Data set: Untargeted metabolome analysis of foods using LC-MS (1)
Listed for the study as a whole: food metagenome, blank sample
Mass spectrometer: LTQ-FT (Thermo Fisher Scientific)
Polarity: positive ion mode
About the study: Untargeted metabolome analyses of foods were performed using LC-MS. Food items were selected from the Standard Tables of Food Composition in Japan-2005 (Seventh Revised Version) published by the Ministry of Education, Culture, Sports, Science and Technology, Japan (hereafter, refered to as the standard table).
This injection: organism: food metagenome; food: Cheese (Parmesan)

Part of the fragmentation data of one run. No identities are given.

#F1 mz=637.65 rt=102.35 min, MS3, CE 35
ProductMz Abund
-------------------
201.076   10
265.382   39
373.247   53
381.464   45
383.597   66
409.785   16
411.377   57
521.322   18
549.590   100
567.841   22

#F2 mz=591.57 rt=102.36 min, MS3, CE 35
ProductMz Abund
-------------------
207.077   12
217.138   5
235.134   34
247.329   6
253.112   100
263.110   19
265.266   6
271.406   8
295.289   6
327.398   8

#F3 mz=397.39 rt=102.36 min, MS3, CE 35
ProductMz Abund
-------------------
134.959   4
151.102   8
175.138   5
179.171   7
217.241   34
235.109   20
253.115   100
271.124   40

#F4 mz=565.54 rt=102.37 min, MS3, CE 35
ProductMz Abund
-------------------
161.044   8
175.250   29
193.159   13
216.831   14
235.260   50
253.164   100
271.107   35
309.369   19
493.895   13

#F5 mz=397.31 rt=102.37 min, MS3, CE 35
ProductMz Abund
-------------------
129.197   9
135.142   15
161.190   17
169.000   27
174.977   20
197.365   7
217.320   100
235.148   96
253.224   69
270.874   8
352.993   10

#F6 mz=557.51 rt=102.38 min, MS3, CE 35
ProductMz Abund
-------------------
245.472   41
263.292   16
273.276   100
276.015   16
291.087   32
377.096   9
447.405   7

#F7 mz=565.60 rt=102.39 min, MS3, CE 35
ProductMz Abund
-------------------
189.131   20
193.223   5
207.215   8
217.261   62
245.148   8
253.105   100
271.312   48
281.266   31
491.436   18

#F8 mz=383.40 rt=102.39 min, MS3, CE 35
ProductMz Abund
-------------------
107.015   11
125.157   24
126.720   6
137.127   10
139.222   16
151.132   17
211.522   7
221.119   8
239.151   100
295.154   6
362.524   5

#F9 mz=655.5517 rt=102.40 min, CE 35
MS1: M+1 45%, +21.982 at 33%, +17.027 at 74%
ProductMz Abund
-------------------
215.217   9
273.071   11
298.323   8
311.263   7
356.248   7
357.712   10
359.679   6
367.445   11
384.260   40
385.439   11
407.148   17
409.232   5
439.337   5
443.014   18
445.031   5
452.369   6
465.806   8
471.950   7
510.492   45
511.424   32
524.031   8
527.691   15
528.659   24
529.436   17
535.283   12
536.643   8
544.429   28
549.880   6
560.258   9
565.723   9
591.350   9
609.657   12
623.246   6
628.777   12
636.485   31
637.603   100

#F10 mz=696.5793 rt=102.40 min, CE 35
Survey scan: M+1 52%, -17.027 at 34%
ProductMz Abund
-------------------
381.321   6
383.388   21
397.410   60
409.394   35
425.394   7
451.383   12
563.564   32
591.494   100
664.417   11
678.117   6
679.246   33

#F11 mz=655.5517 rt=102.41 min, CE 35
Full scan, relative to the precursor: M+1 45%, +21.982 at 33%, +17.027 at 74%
ProductMz Abund
-------------------
256.236   13
261.321   9
285.248   13
299.110   14
354.330   22
383.423   27
384.453   10
402.443   8
413.194   10
421.450   18
425.514   9
437.442   12
466.563   8
467.324   15
503.600   9
507.731   12
511.683   10
513.062   11
518.315   14
521.518   87
535.574   14
539.345   18
542.981   15
549.321   10
551.565   8
568.587   14
589.765   12
593.410   14
595.258   10
598.327   21
607.349   34
611.487   10
613.153   12
621.166   26
638.987   100
639.697   37

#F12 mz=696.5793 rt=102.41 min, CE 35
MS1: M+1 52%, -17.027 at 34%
ProductMz Abund
-------------------
218.239   5
281.100   4
309.072   5
384.458   12
397.323   76
398.406   70
399.339   25
409.314   22
410.292   29
411.380   12
412.333   5
425.165   9
451.472   13
452.418   25
467.354   20
468.520   9
481.146   4
519.896   4
561.483   5
564.628   37
565.675   21
591.735   24
592.557   100
593.645   44
611.145   7
626.392   4
631.406   5
648.435   4
661.794   8
663.440   7
666.038   9
679.476   15
680.454   49
681.379   25

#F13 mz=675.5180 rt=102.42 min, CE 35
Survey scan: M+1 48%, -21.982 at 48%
ProductMz Abund
-------------------
293.270   47
321.358   14
419.396   53
446.758   4
447.407   12
559.567   11
587.525   100
588.674   5
656.966   5

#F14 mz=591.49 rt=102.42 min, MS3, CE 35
ProductMz Abund
-------------------
179.197   5
207.373   6
211.119   5
217.082   47
223.161   7
235.329   24
253.163   100
265.309   8
271.303   18
281.420   22
298.957   7
327.714   9
339.310   8
505.519   8

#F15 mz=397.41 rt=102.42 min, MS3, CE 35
ProductMz Abund
-------------------
146.993   5
163.191   4
217.218   28
225.231   7
235.276   25
253.163   100
271.132   18
309.449   4

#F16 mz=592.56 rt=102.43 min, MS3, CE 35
ProductMz Abund
-------------------
175.298   17
179.400   26
208.437   26
217.287   35
218.244   32
225.077   34
235.048   23
236.265   97
240.751   18
247.423   30
253.124   32
254.000   80
263.196   60
266.270   33
272.111   36
281.463   35
293.320   26
327.149   41
338.185   28
519.029   19
522.465   100

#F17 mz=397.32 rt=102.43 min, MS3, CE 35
ProductMz Abund
-------------------
165.167   87
189.288   100

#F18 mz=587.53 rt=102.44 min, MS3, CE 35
ProductMz Abund
-------------------
274.389   21
275.185   16
293.504   36
321.443   48
333.325   100
361.491   95
531.442   58

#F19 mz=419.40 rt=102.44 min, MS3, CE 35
ProductMz Abund
-------------------
263.023   18
275.262   74
293.418   100
363.329   17

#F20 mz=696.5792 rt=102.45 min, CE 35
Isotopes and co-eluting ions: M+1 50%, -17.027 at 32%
ProductMz Abund
-------------------
383.463   15
384.457   13
385.422   7
397.392   41
398.397   54
399.297   13
405.217   4
409.274   23
410.356   53
426.480   7
451.476   11
452.500   10
467.517   10
468.537   16
563.862   11
564.544   37
565.509   17
575.840   6
591.381   15
592.521   100
593.567   61
663.578   5
666.574   8
680.117   60
681.053   12
681.719   14

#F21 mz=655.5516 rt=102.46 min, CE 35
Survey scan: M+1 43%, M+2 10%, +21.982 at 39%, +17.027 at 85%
ProductMz Abund
-------------------
232.136   7
254.938   10
258.877   5
277.217   8
283.204   6
310.120   6
313.073   11
324.249   7
327.261   6
339.079   7
341.082   7
358.429   5
370.238   6
385.281   10
389.095   10
401.047   7
421.502   5
467.298   8
507.292   5
512.584   26
520.898   6
521.609   9
535.584   8
537.645   5
560.700   6
568.172   5
571.730   9
574.667   5
582.519   8
607.299   12
610.682   6
621.307   5
625.468   9
628.632   8
638.093   40
639.493   100

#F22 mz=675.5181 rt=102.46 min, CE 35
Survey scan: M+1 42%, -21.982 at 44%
ProductMz Abund
-------------------
293.326   29
321.333   11
419.414   41
447.443   14
559.459   7
587.594   100
657.328   5

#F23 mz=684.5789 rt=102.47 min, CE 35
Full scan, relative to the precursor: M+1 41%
ProductMz Abund
-------------------
355.426   9
383.366   32
397.372   37
425.440   9
537.530   5
565.540   100

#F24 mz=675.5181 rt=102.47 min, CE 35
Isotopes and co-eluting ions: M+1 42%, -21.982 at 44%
ProductMz Abund
-------------------
293.343   14
294.212   10
295.324   23
311.313   6
322.352   6
323.356   12
383.442   8
405.339   7
419.304   16
420.393   21
421.378   29
449.461   25
560.465   5
561.656   11
587.975   17
588.666   62
589.603   100

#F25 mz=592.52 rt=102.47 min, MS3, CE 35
ProductMz Abund
-------------------
167.661   21
217.533   72
218.265   37
235.056   83
253.234   43
254.124   21
264.529   25
265.243   22
270.712   27
271.436   88
321.052   100
327.253   18
335.653   20

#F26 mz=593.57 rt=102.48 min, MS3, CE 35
ProductMz Abund
-------------------
169.175   23
216.976   24
236.065   58
251.908   66
253.213   100
254.126   35

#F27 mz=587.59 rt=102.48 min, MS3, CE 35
ProductMz Abund
-------------------
239.302   13
241.137   10
275.521   43
293.369   100
295.113   5
303.127   26
321.454   42
333.440   84
361.501   82
476.157   4
487.652   13
531.411   36
569.644   13

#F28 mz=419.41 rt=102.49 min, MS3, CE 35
ProductMz Abund
-------------------
239.190   37
275.030   78
293.383   100
317.153   53
363.417   22

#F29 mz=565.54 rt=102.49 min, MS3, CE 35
ProductMz Abund
-------------------
175.262   17
179.205   41
217.052   54
235.319   27
253.162   100
271.151   10
281.623   7
299.538   6
547.566   5

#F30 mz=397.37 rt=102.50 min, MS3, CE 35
ProductMz Abund
-------------------
122.968   11
147.205   26
151.008   10
153.112   15
161.309   11
165.243   6
194.702   5
206.859   21
215.027   8
217.229   38
225.084   5
235.216   69
253.128   100
263.645   4
270.892   13
380.861   19

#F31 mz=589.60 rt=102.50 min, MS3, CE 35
ProductMz Abund
-------------------
226.711   100
279.636   15
293.084   87
295.050   46
323.273   24
362.310   17
363.485   39
426.531   32
532.300   53
532.978   13
533.895   64

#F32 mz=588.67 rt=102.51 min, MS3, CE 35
ProductMz Abund
-------------------
276.222   13
294.237   46
295.243   65
299.298   24
322.427   37
333.336   100
362.708   38
379.818   13
417.546   14
531.453   13
532.484   71
533.665   32

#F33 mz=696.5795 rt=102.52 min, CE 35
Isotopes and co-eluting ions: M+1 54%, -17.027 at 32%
ProductMz Abund
-------------------
381.334   9
383.350   27
384.379   9
385.329   5
397.442   35
398.381   32
399.457   9
409.341   16
410.387   31
411.392   5
425.437   5
439.721   5
443.380   6
451.870   14
563.643   5
564.608   22
565.529   14
591.458   15
592.536   100
593.519   41
611.713   4
679.306   15
680.258   66
681.270   15

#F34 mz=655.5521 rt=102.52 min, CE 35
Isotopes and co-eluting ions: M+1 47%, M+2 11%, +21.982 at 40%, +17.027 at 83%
ProductMz Abund
-------------------
249.302   6
278.274   10
299.279   6
300.270   7
347.234   6
351.063   6
355.368   14
369.313   13
379.344   13
382.932   13
387.431   21
393.316   4
411.654   5
421.661   14
432.970   23
453.310   5
467.311   20
507.959   7
521.460   100
526.332   6
530.439   8
535.408   24
537.453   6
553.294   7
583.390   8
589.253   8
601.095   7
606.620   15
607.527   10
610.936   15
613.618   6
621.451   9
625.335   24
638.673   73
639.464   54
653.781   8

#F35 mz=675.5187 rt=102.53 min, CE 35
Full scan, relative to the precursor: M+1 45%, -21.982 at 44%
ProductMz Abund
-------------------
293.238   37
321.174   12
419.473   40
447.154   16
559.547   12
587.629   100
657.212   5

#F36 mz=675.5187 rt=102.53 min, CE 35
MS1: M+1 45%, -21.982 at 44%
ProductMz Abund
-------------------
293.330   11
294.291   7
295.334   16
321.243   4
323.391   8
383.457   8
405.651   4
419.444   11
420.458   19
421.388   26
449.368   13
561.594   10
587.682   13
588.649   57
589.576   100

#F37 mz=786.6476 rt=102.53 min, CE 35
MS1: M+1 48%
ProductMz Abund
-------------------
355.395   38
356.427   11
378.074   5
381.326   47
383.451   46
384.366   16
385.293   5
397.380   24
398.332   45
399.175   12
409.300   11
425.206   7
439.319   10
482.070   4
515.262   6
526.507   5
538.232   11
549.530   65
565.396   42
566.578   99
567.492   21
576.778   4
604.599   8
619.687   7
637.492   100
645.614   9
654.419   12
655.108   14
661.136   6
697.586   4
733.198   4
750.689   6
767.869   12
769.080   10

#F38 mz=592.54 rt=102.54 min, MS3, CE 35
ProductMz Abund
-------------------
179.108   28
217.380   12
253.139   44
254.377   100
265.382   24
272.004   31
311.803   6
356.208   10

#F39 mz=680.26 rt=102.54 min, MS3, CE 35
ProductMz Abund
-------------------
321.304   20
384.428   21
397.590   32
452.465   24
461.661   24
469.208   66
536.437   15
564.451   100

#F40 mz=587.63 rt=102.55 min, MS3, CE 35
ProductMz Abund
-------------------
293.331   100
303.234   8
321.133   48
333.324   24
359.421   8
361.623   16
475.639   7
531.502   80
